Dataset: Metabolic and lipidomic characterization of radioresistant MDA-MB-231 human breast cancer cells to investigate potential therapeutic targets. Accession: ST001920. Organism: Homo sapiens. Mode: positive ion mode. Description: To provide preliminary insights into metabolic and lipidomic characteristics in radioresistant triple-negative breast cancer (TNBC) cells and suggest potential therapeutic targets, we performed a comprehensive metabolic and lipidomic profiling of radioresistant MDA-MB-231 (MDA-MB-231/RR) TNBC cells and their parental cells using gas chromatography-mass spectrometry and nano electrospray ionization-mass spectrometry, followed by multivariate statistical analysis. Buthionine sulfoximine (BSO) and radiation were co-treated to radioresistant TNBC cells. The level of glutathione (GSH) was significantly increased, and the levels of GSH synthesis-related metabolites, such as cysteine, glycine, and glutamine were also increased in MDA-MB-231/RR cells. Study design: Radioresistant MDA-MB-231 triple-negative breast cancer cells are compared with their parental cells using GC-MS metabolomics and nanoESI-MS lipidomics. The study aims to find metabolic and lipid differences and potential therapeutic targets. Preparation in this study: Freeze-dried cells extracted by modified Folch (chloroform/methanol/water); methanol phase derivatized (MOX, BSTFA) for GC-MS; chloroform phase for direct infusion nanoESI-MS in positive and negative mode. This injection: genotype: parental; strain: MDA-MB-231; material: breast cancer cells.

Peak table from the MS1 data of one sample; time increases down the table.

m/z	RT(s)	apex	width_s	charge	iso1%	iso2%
769.4	5	2.0e4	8	-	-	-
1086.8	5	1.8e4	1	-	-	-
1053.6	5	1.7e4	3	-	-	-
896.9	6	3.0e4	1	-	-	-
640.5	6	1.8e4	1	-	-	-
606.9	6	1.8e4	3	-	-	-
1008.1	6	1.8e4	4	-	-	-
706.6	6	2.7e4	6	-	-	-
808.4	6	2.5e4	2	-	-	-
735.5	6	2.4e4	5	-	-	-
897.2	6	2.1e4	2	-	-	-
611.0	6	3.2e4	5	-	-	-
822.5	6	2.2e4	3	-	-	-
812.1	6	1.9e4	5	-	-	-
896.4	6	2.3e4	3	-	-	-
826.4	6	2.3e4	3	-	-	-
706.9	6	1.9e4	2	-	-	-
806.3	6	1.9e4	11	-	-	-
565.1	6	1.8e4	10	-	-	-
671.3	6	1.7e4	4	-	-	-
593.9	6	2.4e4	3	-	-	-
684.2	6	2.4e4	4	-	-	-
816.2	6	2.3e4	6	-	-	-
843.2	6	1.8e4	4	-	-	-
810.6	6	3.1e4	10	-	-	-
562.7	6	2.5e4	1	-	-	-
704.7	6	2.3e4	6	-	-	-
796.0	6	2.1e4	4	-	-	-
1035.6	6	2.9e4	12	-	-	-
817.0	6	2.8e4	13	-	-	-
791.3	6	2.3e4	4	-	-	-
1042.9	6	2.2e4	2	-	-	-
1026.8	6	1.9e4	2	-	-	-
600.8	6	1.8e4	2	-	-	-
810.4	6	3.3e4	3	-	-	-
1014.2	6	3.3e4	4	-	-	-
531.8	6	2.8e4	4	-	-	-
577.8	6	2.5e4	6	-	-	-
594.1	6	2.5e4	6	-	-	-
612.9	6	2.1e4	8	-	-	-
744.7	6	2.1e4	4	-	-	-
897.9	6	2.0e4	2	-	-	-
794.8	6	1.7e4	2	-	-	-
578.5	7	3.6e4	2	-	-	-
595.4	7	2.2e4	2	-	-	-
719.5	7	2.2e4	5	-	-	-
793.5	7	2.0e4	4	-	-	-
564.1	7	2.8e4	3	-	-	-
1037.4	7	2.4e4	10	-	-	-
1035.3	7	2.3e4	2	-	-	-
777.0	7	2.0e4	5	-	-	-
813.3	7	1.9e4	3	-	-	-
688.0	7	1.9e4	1	-	-	-
756.5	7	1.8e4	3	-	-	-
821.2	7	2.3e4	4	1	64	-
1054.9	7	2.2e4	5	-	-	-
687.2	7	1.8e4	5	-	-	-
1054.8	7	1.8e4	3	-	-	-
834.6	7	1.7e4	6	1	73	-
794.7	7	3.0e4	7	-	-	-
799.0	7	2.7e4	5	-	-	-
1087.6	7	2.2e4	1	-	-	-
679.4	7	1.7e4	2	-	-	-
762.6	7	3.8e4	10	-	-	-
732.0	7	2.9e4	2	-	-	-
784.1	7	2.8e4	2	-	-	-
780.5	7	1.7e4	5	-	-	-
1038.8	7	2.6e4	4	-	-	-
774.6	7	2.5e4	4	-	-	-
823.1	7	2.5e4	8	-	-	-
608.9	7	2.3e4	3	-	-	-
1033.4	7	1.9e4	9	-	-	-
826.9	7	1.9e4	1	-	-	-
813.4	7	1.7e4	7	-	-	-
758.3	7	3.6e4	2	-	-	-
532.1	7	3.4e4	5	-	-	-
985.3	7	2.9e4	9	-	-	-
816.6	7	2.6e4	1	-	-	-
1168.0	7	2.0e4	3	-	-	-
616.9	7	1.8e4	8	-	-	-
766.4	7	1.8e4	8	-	-	-
1043.4	7	1.7e4	1	-	-	-
1036.3	7	2.4e4	1	-	-	-
1040.7	7	2.3e4	2	-	-	-
718.7	7	2.2e4	0	-	-	-
721.6	7	1.9e4	5	-	-	-
770.5	7	1.8e4	5	-	-	-
1055.7	7	1.8e4	2	1	93	-
611.2	8	3.0e4	3	-	-	-
797.8	8	2.4e4	2	-	-	-
812.5	8	2.1e4	10	-	-	-
576.0	8	2.1e4	10	-	-	-
1027.2	8	1.7e4	2	-	-	-
795.4	8	2.5e4	10	-	-	-
1042.0	8	2.4e4	14	-	-	-
768.7	8	2.3e4	4	-	-	-
1001.0	8	1.7e4	1	-	-	-
897.4	8	1.7e4	2	-	-	-
1046.8	8	1.7e4	2	-	-	-
721.3	8	2.4e4	4	1	43	-
593.0	8	2.2e4	6	-	-	-
794.2	8	2.0e4	3	-	-	-
686.2	8	1.9e4	7	-	-	-
590.7	8	1.8e4	4	-	-	-
748.6	8	2.5e4	3	-	-	-
758.0	8	2.2e4	3	-	-	-
774.7	8	2.2e4	5	-	-	-
537.0	8	2.0e4	6	-	-	-
612.1	8	2.0e4	2	-	-	-
533.2	8	1.8e4	3	-	-	-
685.2	8	1.8e4	11	-	-	-
607.1	8	1.7e4	9	-	-	-
733.4	8	3.0e4	1	-	-	-
904.7	8	2.0e4	1	-	-	-
1034.8	8	1.8e4	1	-	-	-
808.6	8	3.4e4	13	-	-	-
508.6	8	3.0e4	4	-	-	-
606.8	8	1.9e4	1	-	-	-
820.7	8	3.5e4	5	-	-	-
818.1	8	3.3e4	4	-	-	-
718.4	8	3.0e4	4	-	-	-
799.5	8	2.5e4	8	-	-	-
754.5	8	2.4e4	13	-	-	-
735.7	8	2.2e4	5	-	-	-
748.0	8	2.1e4	2	-	-	-
1028.6	8	2.1e4	4	-	-	-
703.8	8	2.0e4	2	-	-	-
1038.7	8	1.8e4	2	-	-	-
622.6	8	1.8e4	3	-	-	-
684.8	8	1.8e4	2	-	-	-
641.0	8	1.7e4	7	-	-	-
1071.2	8	1.7e4	4	-	-	-
609.8	8	2.5e4	5	-	-	-
576.5	8	2.5e4	2	-	-	-
811.5	8	2.3e4	7	-	-	-
986.7	8	2.1e4	2	-	-	-
669.9	8	1.8e4	4	-	-	-
1007.3	8	1.7e4	2	-	-	-
832.6	9	2.7e4	3	-	-	-
522.4	9	2.4e4	3	-	-	-
835.2	9	1.7e4	2	-	-	-
795.2	9	1.7e4	5	-	-	-
600.4	9	1.7e4	1	-	-	-
657.0	9	1.7e4	2	-	-	-
746.7	9	3.5e4	2	-	-	-
792.4	9	2.2e4	7	-	-	-
687.2	9	2.1e4	15	-	-	-
744.5	9	1.9e4	9	-	-	-
814.5	9	2.1e4	3	-	-	-
1008.6	9	3.0e4	1	-	-	-
1014.7	9	2.9e4	2	-	-	-
707.6	9	2.5e4	3	-	-	-
1041.8	9	2.4e4	9	1	71	-
794.3	9	2.3e4	6	-	-	-
504.6	9	2.2e4	6	-	-	-
809.9	9	2.0e4	2	-	-	-
1168.1	9	1.9e4	2	-	-	-
791.3	9	1.9e4	5	-	-	-
680.0	9	1.8e4	6	-	-	-
756.6	9	1.8e4	4	-	-	-
706.5	9	2.8e4	7	-	-	-
730.7	9	2.1e4	2	-	-	-
824.9	9	2.7e4	2	-	-	-
609.0	9	2.5e4	9	-	-	-
985.6	9	2.2e4	1	-	-	-
944.2	9	2.0e4	10	-	-	-
533.1	9	1.9e4	6	-	-	-
592.2	9	1.7e4	9	-	-	-
733.0	9	3.7e4	1	-	-	-
746.2	9	2.6e4	1	-	-	-
809.2	9	2.4e4	8	-	-	-
679.8	9	1.9e4	3	-	-	-
733.7	9	2.6e4	1	-	-	-
833.1	9	2.3e4	21	-	-	-
1031.2	9	2.1e4	3	-	-	-
735.4	9	1.9e4	2	-	-	-
825.4	9	1.7e4	1	-	-	-
608.8	9	2.8e4	4	-	-	-
832.8	9	2.5e4	2	1	74	-
721.3	9	2.2e4	7	-	-	-
1045.0	9	2.0e4	9	-	-	-
1086.3	9	1.8e4	1	-	-	-
745.5	9	1.8e4	5	-	-	-
677.0	9	1.8e4	9	-	-	-
537.2	10	2.2e4	7	-	-	-
677.2	10	2.1e4	1	-	-	-
834.3	10	2.0e4	2	-	-	-
686.0	10	1.9e4	6	-	-	-
1085.6	10	1.8e4	3	-	-	-
778.7	10	1.7e4	1	-	-	-
668.3	10	1.7e4	2	-	-	-
609.5	10	2.8e4	1	-	-	-
1041.0	10	2.3e4	2	-	-	-
815.8	10	2.1e4	2	-	-	-
896.9	10	2.0e4	4	1	61	-
894.7	10	1.9e4	1	-	-	-
578.5	10	3.7e4	1	-	-	-
817.0	10	3.0e4	10	-	-	-
800.2	10	2.9e4	3	-	-	-
610.7	10	2.7e4	1	-	-	-
1056.7	10	1.9e4	3	1	70	-
836.5	10	1.8e4	1	-	-	-
639.4	10	1.8e4	1	-	-	-
830.8	10	1.7e4	5	-	-	-
796.4	10	2.2e4	5	-	-	-
1032.6	10	2.0e4	5	-	-	-
784.3	10	3.6e4	1	-	-	-
734.5	10	3.6e4	4	-	-	-
783.5	10	3.4e4	2	-	-	-
782.8	10	3.1e4	1	-	-	-
730.5	10	1.9e4	4	-	-	-
921.5	10	1.8e4	4	-	-	-
622.9	10	1.7e4	4	-	-	-
798.6	10	2.5e4	10	-	-	-
770.5	10	2.5e4	5	-	-	-
721.5	10	2.2e4	4	-	-	-
600.1	10	2.0e4	3	-	-	-
642.1	10	1.8e4	2	1	64	-
772.5	10	2.7e4	5	-	-	-
895.1	10	2.4e4	2	-	-	-
593.7	10	2.3e4	3	-	-	-
806.6	10	2.1e4	7	-	-	-
1039.3	10	2.0e4	2	-	-	-
578.3	10	3.3e4	10	-	-	-
821.2	10	2.5e4	7	-	-	-
822.3	10	2.1e4	4	-	-	-
813.5	10	2.0e4	6	-	-	-
744.5	10	2.0e4	5	-	-	-
985.8	10	1.9e4	5	-	-	-
782.6	11	3.4e4	5	-	-	-
768.5	11	2.6e4	5	-	-	-
806.5	11	2.5e4	5	-	-	-
592.5	11	2.4e4	10	-	-	-
1041.2	11	2.2e4	16	1	70	-
614.0	11	2.2e4	2	-	-	-
719.7	11	1.9e4	4	-	-	-
835.4	11	1.9e4	1	-	-	-
944.0	11	1.9e4	4	-	-	-
612.3	11	1.8e4	7	-	-	-
1069.4	11	1.7e4	1	1	93	-
585.2	11	3.1e4	7	-	-	-
774.7	11	2.6e4	9	1	70	-
821.2	11	2.1e4	4	-	-	-
1034.8	11	1.9e4	2	-	-	-
894.8	11	1.9e4	1	-	-	-
897.8	11	1.8e4	3	-	-	-
1015.5	11	2.0e4	8	-	-	-
1027.5	11	1.7e4	4	-	-	-
532.2	11	3.8e4	5	-	-	-
1035.2	11	2.5e4	2	-	-	-
1168.1	11	2.2e4	6	-	-	-
672.3	11	2.0e4	2	-	-	-
1038.6	11	1.9e4	2	-	-	-
1043.9	11	1.8e4	6	-	-	-
789.8	11	3.3e4	9	-	-	-
896.8	11	2.4e4	2	-	-	-
763.1	11	2.0e4	3	-	-	-
1040.2	11	2.0e4	11	-	-	-
562.3	11	2.0e4	1	-	-	-
1167.9	11	1.8e4	1	-	-	-
1007.7	11	1.7e4	0	-	-	-
669.8	11	1.7e4	1	-	-	-
598.9	11	2.0e4	4	-	-	-
735.5	11	1.9e4	2	-	-	-
1033.5	11	1.9e4	6	-	-	-
770.6	11	1.8e4	1	-	-	-
762.8	11	2.8e4	2	-	-	-
562.6	11	2.3e4	1	-	-	-
704.8	11	2.0e4	2	-	-	-
984.2	11	1.8e4	2	-	-	-
775.2	11	3.1e4	6	1	64	-
774.4	11	2.1e4	7	-	-	-
671.2	11	1.9e4	8	-	-	-
1015.2	11	1.9e4	5	-	-	-
718.5	12	3.2e4	4	-	-	-
564.3	12	3.2e4	4	-	-	-
809.4	12	2.3e4	8	-	-	-
1039.2	12	2.1e4	15	-	-	-
798.1	12	2.0e4	9	-	-	-
522.8	12	2.0e4	3	-	-	-
703.9	12	1.8e4	2	-	-	-
773.0	12	1.7e4	4	-	-	-
733.0	12	3.5e4	2	-	-	-
532.5	12	2.3e4	1	-	-	-
784.0	12	2.1e4	0	-	-	-
791.2	12	2.1e4	4	-	-	-
586.1	12	1.9e4	8	-	-	-
721.8	12	1.9e4	2	-	-	-
808.2	12	1.8e4	2	-	-	-
808.9	12	2.4e4	2	-	-	-
596.0	12	2.4e4	4	-	-	-
576.9	12	2.4e4	7	-	-	-
735.6	12	2.3e4	4	-	-	-
944.3	12	1.9e4	10	1	78	-
670.1	12	1.9e4	2	-	-	-
799.5	12	1.8e4	3	-	-	-
598.6	12	1.8e4	11	-	-	-
805.2	12	2.9e4	9	-	-	-
744.6	12	2.4e4	2	-	-	-
610.2	12	2.9e4	4	-	-	-
721.0	12	2.0e4	2	-	-	-
522.8	12	1.9e4	2	-	-	-
1041.8	12	1.8e4	4	-	-	-
1010.0	12	3.7e4	3	-	-	-
1036.0	12	2.7e4	7	-	-	-
1008.7	12	2.5e4	4	-	-	-
798.7	12	2.2e4	6	-	-	-
676.0	12	1.8e4	3	-	-	-
600.6	12	1.7e4	10	-	-	-
805.2	12	2.7e4	5	-	-	-
796.0	12	2.6e4	14	-	-	-
833.4	12	2.1e4	3	-	-	-
822.0	12	2.0e4	4	-	-	-
531.9	12	2.5e4	2	-	-	-
772.7	12	2.5e4	5	1	64	-
822.4	12	2.3e4	5	-	-	-
835.1	12	2.2e4	6	-	-	-
808.0	12	1.9e4	1	-	-	-
632.9	12	1.9e4	3	-	-	-
703.6	13	2.8e4	7	-	-	-
704.5	13	2.3e4	4	-	-	-
796.8	13	2.1e4	7	-	-	-
615.1	13	1.8e4	9	-	-	-
733.6	13	3.7e4	3	-	-	-
627.1	13	2.9e4	9	1	43	-
834.1	13	2.2e4	3	-	-	-
1169.4	13	2.0e4	8	-	-	-
1071.9	13	2.0e4	5	1	86	-
612.3	13	2.0e4	10	-	-	-
561.2	13	1.9e4	2	-	-	-
777.0	13	1.8e4	3	-	-	-
579.2	13	3.4e4	1	1	44	-
808.6	13	3.2e4	6	-	-	-
718.6	13	3.1e4	4	-	-	-
1072.5	13	2.2e4	2	-	-	-
790.5	13	2.2e4	2	-	-	-
959.8	13	1.7e4	3	-	-	-
782.6	13	3.7e4	7	-	-	-
578.4	13	2.5e4	1	-	-	-
747.5	13	2.4e4	4	-	-	-
1019.8	13	2.2e4	5	1	57	-
897.0	13	2.1e4	4	-	-	-
806.2	13	2.1e4	1	-	-	-
825.0	13	2.0e4	7	-	-	-
894.9	13	1.9e4	4	-	-	-
585.6	13	1.8e4	2	-	-	-
756.6	13	1.7e4	2	-	-	-
810.6	13	2.7e4	4	-	-	-
1168.4	13	2.6e4	7	-	-	-
508.6	13	2.5e4	9	-	-	-
1155.7	13	2.0e4	2	-	-	-
776.8	13	1.9e4	11	-	-	-
894.6	13	1.9e4	3	-	-	-
598.9	13	1.8e4	6	-	-	-
593.5	13	1.7e4	3	-	-	-
610.7	13	3.6e4	3	-	-	-
576.5	13	3.0e4	9	-	-	-
577.4	13	2.2e4	11	-	-	-
1034.2	13	1.9e4	4	-	-	-
813.6	13	1.9e4	5	-	-	-
831.9	13	1.8e4	5	-	-	-
706.5	13	3.0e4	3	-	-	-
834.2	13	2.5e4	4	-	-	-
610.3	13	2.4e4	4	-	-	-
1058.5	13	2.2e4	3	-	-	-
769.5	13	2.1e4	11	-	-	-
794.5	13	2.0e4	3	-	-	-
719.8	13	1.7e4	2	-	-	-
564.4	13	2.8e4	3	-	-	-
576.1	13	2.3e4	6	-	-	-
766.4	13	2.2e4	2	-	-	-
1037.6	13	1.9e4	5	1	104	-
685.1	13	1.9e4	6	-	-	-
763.4	13	1.9e4	12	-	-	-
1033.0	13	1.8e4	2	-	-	-
532.2	14	2.9e4	7	-	-	-
791.2	14	2.1e4	6	-	-	-
730.4	14	1.8e4	3	-	-	-
1038.4	14	1.8e4	4	1	79	-
615.5	14	1.7e4	1	-	-	-
686.1	14	1.7e4	7	-	-	-
593.6	14	2.2e4	6	-	-	-
744.4	14	2.1e4	5	-	-	-
1043.5	14	1.8e4	2	-	-	-
718.9	14	1.7e4	1	-	-	-
768.5	14	2.5e4	6	-	-	-
824.8	14	2.5e4	6	-	-	-
720.6	14	3.6e4	1	-	-	-
985.3	14	3.0e4	9	-	-	-
1036.5	14	2.7e4	2	-	-	-
1037.1	14	2.2e4	1	-	-	-
837.1	14	2.1e4	2	-	-	-
792.6	14	1.9e4	5	-	-	-
598.6	14	1.9e4	2	-	-	-
807.2	14	1.7e4	9	-	-	-
770.5	14	1.9e4	5	-	-	-
616.4	14	1.8e4	7	-	-	-
1013.7	14	3.6e4	1	-	-	-
1014.1	14	2.7e4	3	-	-	-
706.7	14	2.2e4	3	-	-	-
